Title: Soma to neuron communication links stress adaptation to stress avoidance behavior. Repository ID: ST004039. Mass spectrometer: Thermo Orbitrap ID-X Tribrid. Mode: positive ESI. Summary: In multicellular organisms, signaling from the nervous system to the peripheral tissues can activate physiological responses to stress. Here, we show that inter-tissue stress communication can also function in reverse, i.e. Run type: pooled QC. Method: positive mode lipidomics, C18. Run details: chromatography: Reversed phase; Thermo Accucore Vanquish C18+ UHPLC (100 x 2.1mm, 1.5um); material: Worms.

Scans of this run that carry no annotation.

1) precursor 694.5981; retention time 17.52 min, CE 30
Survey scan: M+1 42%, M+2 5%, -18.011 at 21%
strong (>30%): 88.1122 293.2772 306.6706

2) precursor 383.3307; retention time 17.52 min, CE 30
strong (>30%): 383.3317
medium (5-30%): 88.1120 91.9620 102.1275 204.0311

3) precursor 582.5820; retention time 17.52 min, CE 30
strong (>30%): 88.1122 97.5147 158.9301 193.4773

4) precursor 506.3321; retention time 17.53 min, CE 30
strong (>30%): 88.1119
medium (5-30%): 59.0605 123.9427 259.8918

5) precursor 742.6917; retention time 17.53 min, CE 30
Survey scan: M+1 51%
strong (>30%): 113.0595 173.0811 213.4062

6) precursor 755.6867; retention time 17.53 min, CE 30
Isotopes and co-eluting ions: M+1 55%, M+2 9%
strong (>30%): 83.0773 93.8826 93.8924 93.9745 96.9440 113.9704 114.8833 127.0449 142.1831 145.9620 148.9944 165.8943 166.9461 188.9325 191.9031 228.9122 244.0109 245.8795 253.2297 284.8548 296.9100 346.1735 348.3441 362.2043 385.7344 400.7883 430.4566 453.6886 457.5277 458.9937 485.1438 487.0499 491.3319 543.2930 624.1594 624.9324

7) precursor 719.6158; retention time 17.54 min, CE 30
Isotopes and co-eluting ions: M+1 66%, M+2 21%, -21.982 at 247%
strong (>30%): 719.6138
medium (5-30%): 127.0720 263.9016 315.9388 419.0364 420.0514 422.3367 590.6218 672.3564

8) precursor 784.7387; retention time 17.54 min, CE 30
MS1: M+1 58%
strong (>30%): 88.1122 164.0091 184.0739
medium (5-30%): 120.9663 313.3509 765.9554

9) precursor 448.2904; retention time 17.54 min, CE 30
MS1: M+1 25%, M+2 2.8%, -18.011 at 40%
strong (>30%): 88.1119
medium (5-30%): 52.0773 60.0176 99.0439

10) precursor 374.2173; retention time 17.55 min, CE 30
strong (>30%): 59.0604 68.9875 74.0963 88.1118 160.1982

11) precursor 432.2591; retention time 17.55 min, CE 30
strong (>30%): 88.1117
medium (5-30%): 58.6673 83.1352 102.1275 104.3412 147.4037 214.4015 287.5160

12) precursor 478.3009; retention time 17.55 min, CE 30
strong (>30%): 88.1118
weak (<5%): 59.0601

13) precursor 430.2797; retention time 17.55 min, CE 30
strong (>30%): 88.1120
medium (5-30%): 74.8947 88.8804 171.7036

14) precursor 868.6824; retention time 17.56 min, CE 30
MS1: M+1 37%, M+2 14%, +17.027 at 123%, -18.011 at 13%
strong (>30%): 184.0732 868.6854
medium (5-30%): 96.5215 200.6359 417.0060

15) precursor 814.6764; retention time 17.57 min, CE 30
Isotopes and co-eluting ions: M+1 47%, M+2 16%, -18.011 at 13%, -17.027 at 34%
strong (>30%): 184.0734 250.2532
medium (5-30%): 114.1634

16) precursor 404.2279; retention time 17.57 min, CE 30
strong (>30%): 88.1121
medium (5-30%): 87.9881 102.1279 200.1040

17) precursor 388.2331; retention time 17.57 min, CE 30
strong (>30%): 88.1120
medium (5-30%): 50.6327 57.7348 59.8116 87.5697 128.2841 200.8223 232.0746

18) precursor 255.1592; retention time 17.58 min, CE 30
strong (>30%): 61.8829 62.6437 64.3845 75.9342 110.3410 205.9381

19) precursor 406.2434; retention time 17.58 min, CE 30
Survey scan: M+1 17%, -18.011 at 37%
strong (>30%): 88.1121
medium (5-30%): 73.9016 99.0437 338.9900

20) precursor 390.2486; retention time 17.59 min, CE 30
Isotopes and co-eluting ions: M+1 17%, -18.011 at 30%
strong (>30%): 149.0232
medium (5-30%): 57.0696 88.1119 167.0340

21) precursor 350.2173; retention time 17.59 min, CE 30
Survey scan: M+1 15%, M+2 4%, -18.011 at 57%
strong (>30%): 60.0332 82.6737 98.3010 123.0816 183.0337

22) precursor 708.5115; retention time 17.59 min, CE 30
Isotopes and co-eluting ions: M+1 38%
strong (>30%): 495.2666 551.3290 607.3879 663.4542
medium (5-30%): 101.0373 206.7970 439.2028 552.3344 574.5878

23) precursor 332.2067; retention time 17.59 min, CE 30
strong (>30%): 80.1107 88.1111 213.7990

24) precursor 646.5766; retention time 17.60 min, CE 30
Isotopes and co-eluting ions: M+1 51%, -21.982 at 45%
strong (>30%): 88.1123 270.8115 341.0674 380.3569 440.6517 646.5689

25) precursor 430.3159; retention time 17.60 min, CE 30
strong (>30%): 88.1119
medium (5-30%): 130.4763 184.6947 193.1603 242.0077

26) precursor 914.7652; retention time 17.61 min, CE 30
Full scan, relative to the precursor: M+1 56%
strong (>30%): 113.0599 158.0813 193.9496 335.8009 338.2318 517.2538 611.1214

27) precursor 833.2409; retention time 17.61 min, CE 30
strong (>30%): 184.0731
medium (5-30%): 149.0448 185.0764 186.0781 239.0948 299.0607 355.0683 356.0704
weak (<5%): 221.0851 285.0099

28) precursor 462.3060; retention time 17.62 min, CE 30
strong (>30%): 88.1121 102.1278 380.3889
medium (5-30%): 412.5060

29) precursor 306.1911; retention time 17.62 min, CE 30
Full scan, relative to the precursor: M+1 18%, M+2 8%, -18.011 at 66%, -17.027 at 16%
strong (>30%): 65.1900 66.8790 72.0248 74.8163 82.4550 101.7330 118.9437 134.7678 149.6611 175.6827

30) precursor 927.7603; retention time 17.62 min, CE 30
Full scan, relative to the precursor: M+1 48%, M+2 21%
strong (>30%): 224.3586 285.8948 366.0340

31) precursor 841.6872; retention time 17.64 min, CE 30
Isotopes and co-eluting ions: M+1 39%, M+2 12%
strong (>30%): 184.0738 215.1965 318.3029 371.8825 715.7849

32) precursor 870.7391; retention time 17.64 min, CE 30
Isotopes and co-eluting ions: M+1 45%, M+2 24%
strong (>30%): 102.1473 107.2748 119.2722 163.7229 184.0748 507.1388

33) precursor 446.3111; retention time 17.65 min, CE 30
strong (>30%): 88.1118 102.1273
medium (5-30%): 121.9003 392.4237

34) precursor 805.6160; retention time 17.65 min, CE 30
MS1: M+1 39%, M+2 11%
strong (>30%): 805.6144
medium (5-30%): 184.0732
weak (<5%): 89.0587 185.0756 356.1047 599.0956 745.5886 774.5756

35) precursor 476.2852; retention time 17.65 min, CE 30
strong (>30%): 59.0604 88.1120 102.1279 133.9865 225.0742 237.8124
medium (5-30%): 101.0883

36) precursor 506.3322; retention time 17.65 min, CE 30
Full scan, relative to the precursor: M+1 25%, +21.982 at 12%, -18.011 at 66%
strong (>30%): 88.1119
medium (5-30%): 76.3547 96.0584 238.4084 480.4325

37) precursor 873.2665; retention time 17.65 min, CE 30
strong (>30%): 164.2110 184.0735 250.2545 732.6030 737.2674

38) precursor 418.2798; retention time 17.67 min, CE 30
strong (>30%): 59.0604 88.1122
medium (5-30%): 76.3279 88.7962 92.1760 98.2526 218.6515 218.6817

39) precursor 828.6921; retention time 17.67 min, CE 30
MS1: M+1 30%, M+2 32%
strong (>30%): 184.0731
weak (<5%): 172.0602

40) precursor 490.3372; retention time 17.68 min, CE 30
strong (>30%): 88.1118
medium (5-30%): 59.0603 102.1276 113.6003 120.2210 154.4042 184.2431
